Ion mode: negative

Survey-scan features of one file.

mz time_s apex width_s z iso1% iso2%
137.008 650 2.9e1 21 - - -
126.881 651 1.1e1 13 - - -
100.930 652 2.0e1 8 - - -
117.925 652 2.1e1 7 - - -
177.842 652 1.1e1 9 - - -
199.804 653 4.8e1 6 - - -
265.147 653 2.1e1 5 - - -
405.274 653 1.8e1 14 - - -
162.979 653 1.1e1 7 - - -
174.831 654 3.4e1 3 - - -
141.869 654 1.9e1 8 - - -
182.859 654 1.3e1 5 - - -
170.834 655 6.8e1 12 - - -
164.836 655 2.5e1 18 - - -
183.014 655 1.3e1 2 - - -
173.868 655 1.2e1 5 - - -
195.811 655 7.0e1 31 - - -
172.830 656 5.5e1 5 - - -
159.877 657 1.1e1 6 - - -
485.284 657 1.6e1 11 - - -
138.868 658 1.9e1 8 - - -
102.950 658 1.8e1 6 - - -
137.006 659 2.4e1 5 - - -
134.873 659 2.2e1 5 - - -
117.929 659 2.4e1 18 - - -
207.830 659 1.2e1 3 - - -
265.146 660 2.6e1 9 - - -
134.885 661 3.4e1 5 - - -
143.861 661 1.1e1 5 - - -
127.872 662 2.8e1 13 - - -
134.871 665 2.2e1 6 - - -
180.859 665 1.6e1 4 - - -
102.945 665 1.7e1 5 - - -
197.807 666 9.0e1 7 - - -
160.844 666 6.3e1 10 - - -
199.803 666 4.3e1 5 - - -
174.829 667 3.6e1 13 - - -
127.869 667 2.5e1 5 - - -
138.872 668 1.9e1 5 - - -
183.015 668 1.3e1 14 - - -
176.830 669 1.3e1 4 - - -
199.808 669 3.6e1 5 - - -
136.872 669 3.1e1 8 - - -
102.947 671 2.0e1 11 - - -
168.837 671 5.3e1 71 - - -
112.985 671 1.2e1 7 - - -
159.869 671 1.2e1 9 - - -
176.826 671 1.0e1 6 - - -
134.888 672 3.3e1 9 - - -
164.837 672 2.5e1 7 - - -
179.844 672 1.3e1 5 - - -
339.202 673 1.4e1 6 - - -
137.011 674 2.6e1 9 - - -
266.152 674 1.3e1 2 - - -
174.829 676 3.4e1 8 - - -
137.006 677 2.6e1 7 - - -
136.874 677 2.3e1 3 - - -
117.926 677 2.1e1 6 - - -
168.836 678 5.0e1 6 - - -
199.805 678 4.5e1 14 - - -
100.929 679 2.1e1 5 - - -
208.823 680 1.1e1 3 - - -
266.149 681 1.9e1 5 - - -
195.810 681 7.1e1 8 - - -
197.809 682 8.3e1 18 - - -
161.865 682 1.3e1 9 - - -
160.842 682 7.1e1 21 - - -
115.920 682 4.2e1 62 - - -
137.007 684 3.2e1 10 - - -
114.938 685 1.6e1 6 - - -
141.868 686 1.6e1 15 - - -
138.873 686 1.6e1 5 - - -
277.148 687 1.4e1 7 - - -
197.806 687 7.8e1 9 - - -
118.903 687 1.3e1 5 - - -
199.808 688 3.6e1 12 - - -
117.929 689 1.8e1 7 - - -
134.884 689 4.2e1 6 - - -
266.153 689 2.1e1 6 - - -
134.986 690 1.1e1 4 - - -
195.813 690 6.3e1 11 - - -
174.830 690 4.2e1 16 - - -
127.873 690 2.2e1 6 - - -
199.803 691 3.4e1 6 - - -
266.150 691 2.0e1 4 - - -
163.860 691 1.3e1 4 - - -
164.835 692 2.3e1 11 - - -
297.155 692 2.4e1 13 - - -
102.948 693 1.9e1 10 - - -
160.842 694 6.5e1 8 - - -
125.873 695 3.1e1 6 - - -
168.837 695 6.4e1 17 - - -
138.872 695 2.0e1 3 - - -
197.810 696 6.5e1 2 - - -
266.154 696 2.0e1 5 - - -
127.874 698 2.7e1 6 - - -
195.814 698 6.0e1 6 - - -
168.840 699 5.4e1 8 - - -
100.932 700 2.1e1 14 - - -
117.929 701 1.9e1 10 - - -
654.379 701 1.4e1 6 - - -
174.830 702 4.4e1 5 - - -
137.010 702 2.9e1 12 - - -
266.150 702 2.2e1 6 - - -
197.807 704 7.6e1 15 - - -
127.870 704 2.8e1 6 - - -
199.805 704 3.4e1 7 - - -
699.311 704 2.7e1 4 - - -
405.273 705 2.8e1 5 - - -
160.840 705 5.6e1 8 - - -
125.871 705 2.9e1 5 - - -
653.365 706 2.3e1 7 - - -
162.843 707 5.7e1 5 - - -
136.873 707 3.4e1 15 - - -
201.800 707 1.3e1 4 - - -
172.832 708 7.8e1 62 - - -
138.872 708 2.1e1 5 - - -
160.844 709 6.7e1 5 - - -
141.872 709 1.1e1 3 - - -
117.929 709 2.3e1 8 - - -
485.290 710 2.1e1 9 - - -
102.944 710 1.6e1 5 - - -
405.265 712 3.1e1 12 - - -
164.836 712 2.1e1 12 - - -
311.171 712 1.3e1 6 - - -
137.009 713 2.6e1 16 - - -
100.929 713 2.9e1 2 - - -
176.830 713 1.9e1 7 - - -
172.829 714 7.1e1 6 - - -
174.830 715 3.6e1 7 - - -
138.869 715 2.3e1 7 - - -
164.843 716 1.8e1 3 - - -
316.735 716 1.3e1 3 - - -
162.839 717 5.9e1 26 - - -
164.837 718 2.0e1 10 - - -
199.803 720 3.5e1 15 - - -
176.829 720 1.7e1 9 - - -
141.867 720 1.6e1 6 - - -
161.862 720 1.3e1 5 - - -
172.833 722 7.9e1 18 - - -
197.810 725 8.2e1 45 - - -
138.874 725 2.8e1 6 - - -
195.811 726 6.5e1 36 - - -
485.285 726 3.5e1 5 - - -
125.873 726 3.0e1 12 - - -
163.856 726 1.2e1 6 - - -
137.012 726 2.4e1 5 - - -
279.162 726 1.2e1 3 - - -
199.804 727 3.7e1 4 - - -
136.872 727 3.3e1 15 - - -
311.167 727 1.5e1 9 - - -
134.885 727 5.2e1 5 - - -
127.872 727 2.2e1 34 - - -
405.264 728 3.0e1 5 - - -
485.292 729 2.5e1 4 - - -
117.930 729 2.1e1 15 - - -
164.835 729 1.8e1 4 - - -
137.007 730 2.8e1 18 - - -
159.866 730 1.2e1 6 - - -
138.869 730 2.1e1 5 - - -
406.268 730 1.1e1 4 - - -
115.920 731 5.7e1 53 - - -
127.868 732 1.5e1 5 - - -
112.989 732 1.1e1 7 - - -
134.873 733 2.5e1 4 - - -
102.951 733 1.4e1 13 - - -
405.263 734 2.7e1 5 - - -
168.839 734 5.9e1 7 - - -
820.458 735 1.8e1 5 1 40 -
176.826 735 1.3e1 8 - - -
125.875 737 2.9e1 13 - - -
486.292 737 1.3e1 8 - - -
311.173 737 4.3e1 10 - - -
819.452 738 3.6e1 16 - - -
180.861 738 1.5e1 3 - - -
100.931 738 2.2e1 7 - - -
160.843 739 5.5e1 6 - - -
197.806 740 6.6e1 6 - - -
168.836 740 7.6e1 47 - - -
100.935 741 2.7e1 9 - - -
176.833 741 2.0e1 5 - - -
178.866 742 1.5e1 4 - - -
134.893 742 2.3e1 6 - - -
161.862 742 1.4e1 4 - - -
405.266 743 2.9e1 4 - - -
265.148 743 1.4e1 6 - - -
114.934 743 1.1e1 3 - - -
178.862 744 1.7e1 5 - - -
112.987 744 1.3e1 6 - - -
485.284 745 4.7e1 12 - - -
325.181 745 1.3e1 4 - - -
100.932 746 2.9e1 10 - - -
134.884 746 4.8e1 10 - - -
311.169 747 5.3e1 15 - - -
199.804 747 2.8e1 6 - - -
159.863 748 1.1e1 3 - - -
138.870 749 2.5e1 5 - - -
137.011 750 3.3e1 7 - - -
406.266 750 1.1e1 4 - - -
183.012 750 1.1e1 4 - - -
